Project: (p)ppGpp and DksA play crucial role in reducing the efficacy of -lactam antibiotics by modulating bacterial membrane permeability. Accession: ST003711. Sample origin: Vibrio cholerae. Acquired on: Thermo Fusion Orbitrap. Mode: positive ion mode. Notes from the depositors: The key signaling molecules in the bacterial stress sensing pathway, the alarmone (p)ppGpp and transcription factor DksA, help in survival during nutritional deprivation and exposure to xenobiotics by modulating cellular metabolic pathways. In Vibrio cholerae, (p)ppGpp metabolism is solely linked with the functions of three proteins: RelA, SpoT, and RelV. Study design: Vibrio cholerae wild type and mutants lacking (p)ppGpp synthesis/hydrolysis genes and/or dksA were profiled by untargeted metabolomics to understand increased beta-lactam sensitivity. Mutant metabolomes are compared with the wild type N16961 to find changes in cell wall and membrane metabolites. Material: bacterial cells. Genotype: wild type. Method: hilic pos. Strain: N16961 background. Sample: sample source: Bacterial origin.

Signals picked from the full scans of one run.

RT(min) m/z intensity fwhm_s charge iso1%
6.37 420.0569 1.2e4 25 - -
6.37 592.8408 1.2e4 12 - -
6.37 521.9591 1.1e4 21 - -
6.37 497.9477 1.0e4 12 - -
6.37 412.0419 9.8e3 21 - -
6.37 368.8917 8.1e3 21 - -
6.37 282.2792 7.7e3 28 - -
6.37 337.3143 7.2e3 39 - -
6.37 276.0480 7.1e3 11 - -
6.37 380.0603 7.0e3 7 - -
6.37 234.1337 6.1e3 7 - -
6.40 214.0588 7.2e4 5 - -
6.40 159.0765 5.9e4 7 - -
6.40 210.1700 3.4e4 287 - -
6.40 200.0319 2.3e4 11 - -
6.40 110.0714 2.2e4 39 - -
6.40 651.1152 2.2e4 7 - -
6.40 351.0589 1.8e4 9 - -
6.40 329.0042 1.2e4 16 - -
6.40 395.0712 9.0e3 9 - -
6.40 86.0966 7.8e3 34 - -
6.43 500.1754 5.4e4 7 - -
6.43 465.9927 2.6e4 30 - -
6.43 272.8728 2.4e4 16 - -
6.43 296.8530 2.0e4 18 - -
6.43 232.9014 1.2e4 27 - -
6.43 546.7364 1.1e4 9 - -
6.43 237.9788 8.2e3 12 - -
6.46 430.7876 5.5e4 16 - -
6.46 312.8269 4.5e4 20 - -
6.46 291.1299 4.4e4 5 - -
6.46 544.7386 3.9e4 14 - -
6.46 528.7646 3.4e4 12 - -
6.46 408.8056 2.8e4 14 - -
6.46 566.7207 2.3e4 16 - -
6.46 506.7827 1.8e4 11 - -
6.46 392.8317 1.6e4 16 - -
6.46 155.1291 1.5e4 9 - -
6.46 142.9481 1.4e4 39 - -
6.46 490.8086 1.4e4 9 - -
6.46 664.6975 1.4e4 11 - -
6.46 680.6712 1.2e4 11 - -
6.46 512.7904 1.1e4 9 - -
6.46 442.9654 9.3e3 25 - -
6.46 559.9151 6.9e3 12 - -
6.49 176.8941 7.0e4 25 - -
6.49 391.1824 6.5e4 7 - -
6.49 446.7615 5.9e4 16 - -
6.49 427.0953 5.1e4 7 - -
6.49 278.8809 2.7e4 20 - -
6.49 256.8989 2.0e4 14 - -
6.49 582.6946 2.0e4 16 - -
6.49 119.1041 1.8e4 7 - -
6.49 414.8136 1.8e4 18 - -
6.49 107.0704 1.5e4 81 - -
6.49 292.8182 9.4e3 14 - -
6.49 452.7697 9.1e3 18 - -
6.49 111.1169 7.2e3 35 - -
6.49 255.2431 7.2e3 32 - -
6.49 604.6764 6.2e3 11 - -
6.49 323.2987 6.2e3 12 - -
6.52 320.1453 5.9e4 7 - -
6.52 468.7434 2.3e4 18 - -
6.52 386.7589 2.2e4 27 - -
6.52 370.7849 1.9e4 27 - -
6.52 448.7596 1.8e4 18 - -
6.52 484.7175 1.7e4 18 - -
6.52 465.0512 1.7e4 7 - -
6.52 432.7857 1.3e4 20 - -
6.52 444.0317 9.9e3 20 - -
6.52 584.6925 8.5e3 12 - -
6.52 160.9202 7.7e3 35 - -
6.52 256.2636 7.6e3 25 - -
6.52 568.7188 6.8e3 7 - -
6.52 81.0449 6.3e3 16 - -
6.55 424.7148 1.8e4 30 - -
6.55 375.2239 1.4e4 25 - -
6.55 316.8368 1.1e4 35 - -
6.55 520.6943 9.8e3 12 - -
6.55 170.0964 8.7e3 51 - -
6.55 212.8423 7.9e3 39 - -
6.55 411.7804 7.6e3 14 - -
6.55 470.7416 7.0e3 16 - -
6.55 526.7021 6.6e3 9 - -
6.55 289.2374 6.6e3 20 - -
6.55 306.2428 5.9e3 14 - -
6.58 214.8499 5.6e4 48 - -
6.58 384.7613 3.4e4 25 - -
6.58 368.7874 3.3e4 28 - -
6.58 288.7819 2.9e4 37 - -
6.58 422.7172 2.6e4 23 - -
6.58 198.8760 2.2e4 39 - -
6.58 408.7409 2.1e4 30 - -
6.58 480.6759 1.4e4 16 - -
6.58 217.1678 1.4e4 9 - -
6.58 390.7693 1.4e4 19 - -
6.58 542.6762 1.2e4 16 - -
6.58 350.7828 1.1e4 16 - -
6.58 504.7202 9.1e3 14 - -
6.58 454.8710 8.1e3 32 - -
